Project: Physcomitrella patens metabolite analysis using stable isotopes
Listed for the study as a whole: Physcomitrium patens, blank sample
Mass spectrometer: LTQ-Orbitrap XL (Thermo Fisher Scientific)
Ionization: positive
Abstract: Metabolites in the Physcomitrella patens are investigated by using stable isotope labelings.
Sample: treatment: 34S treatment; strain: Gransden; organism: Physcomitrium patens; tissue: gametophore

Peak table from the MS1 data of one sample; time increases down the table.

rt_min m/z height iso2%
0.21 158.961 2.4e5 -
0.30 158.003 3.6e5 -
0.34 182.985 2.2e5 -
0.80 158.961 2.1e5 -
0.84 182.985 2.0e5 -
0.88 171.149 1.8e5 -
0.93 158.003 3.1e5 -
1.05 158.961 1.9e5 -
1.05 182.985 1.6e5 -
1.35 186.956 2.0e5 -
1.35 171.149 1.7e5 -
1.81 171.149 1.8e5 -
2.03 182.985 1.9e5 -
2.07 195.088 1.5e5 -
2.75 158.003 2.1e5 -
2.83 182.985 1.7e5 -
2.83 171.149 1.5e5 -
3.30 171.149 1.4e5 -
3.64 158.003 1.4e5 -
3.82 171.149 1.4e5 -
4.50 195.088 1.4e5 -
4.55 171.149 1.3e5 -
4.59 153.032 1.4e5 -
4.70 169.046 6.6e5 14
4.73 286.959 1.6e5 -
4.75 423.955 6.1e5 59
4.75 267.929 5.7e5 15
4.75 309.975 4.3e5 -
4.75 337.969 2.8e5 -
4.75 123.040 2.5e5 -
4.75 410.923 1.9e5 48
4.75 201.974 1.8e5 -
4.75 192.062 1.8e5 -
4.75 496.909 1.3e5 -
4.78 200.973 6.1e5 -
4.78 308.955 4.0e5 -
4.78 268.948 2.9e5 -
4.78 382.928 2.3e5 -
4.78 170.066 2.0e5 -
4.78 202.971 1.6e5 -
4.78 151.031 1.4e5 -
4.78 182.962 1.4e5 -
4.78 151.042 1.3e5 -
4.78 400.939 1.3e5 -
4.81 197.041 7.5e5 14
4.81 132.998 7.5e5 -
4.81 105.003 4.4e5 14
4.81 218.984 4.0e5 -
4.81 157.015 3.6e5 -
4.81 114.988 3.5e5 -
4.81 281.944 3.2e5 71
4.81 240.917 2.4e5 53
4.81 310.975 1.6e5 -
4.81 285.940 1.3e5 -
4.84 151.032 2.9e5 -
4.84 151.039 2.2e5 -
4.84 174.025 2.2e5 14
4.84 187.082 2.1e5 -
4.84 311.972 1.7e5 -
4.84 170.041 1.7e5 -
4.84 349.919 1.6e5 82
4.84 152.032 1.2e5 -
4.86 244.166 5.6e5 -
4.97 194.975 7.1e5 4
5.00 126.937 1.6e5 -
5.03 153.948 6.7e5 4
5.06 141.959 1.6e5 -
5.12 182.985 1.7e5 -
5.15 130.086 2.9e5 -
5.18 201.993 3.3e5 -
5.18 119.082 1.9e5 -
5.22 164.074 4.5e5 70
5.22 960.341 1.3e5 -
5.25 156.077 2.8e5 -
5.28 206.886 8.3e5 -
5.28 174.886 5.1e5 -
5.28 176.882 5.1e5 -
5.28 388.717 4.7e5 -
5.28 196.868 1.5e5 -
5.31 296.804 9.1e5 -
5.31 298.799 7.3e5 -
5.31 380.765 6.2e5 -
5.31 382.761 5.6e5 -
5.31 472.679 4.3e5 -
5.31 556.641 4.2e5 -
5.31 216.836 3.5e5 -
5.31 558.637 2.9e5 -
5.31 300.798 2.4e5 -
5.31 640.602 2.0e5 -
5.31 384.759 2.0e5 -
5.31 470.683 1.9e5 -
5.31 724.563 1.9e5 -
5.31 642.599 1.7e5 -
5.31 808.525 1.5e5 -
5.31 810.522 1.4e5 -
5.31 726.560 1.4e5 -
5.31 554.644 1.4e5 -
5.34 550.684 5.7e5 -
5.34 464.727 4.8e5 -
5.34 466.723 4.5e5 -
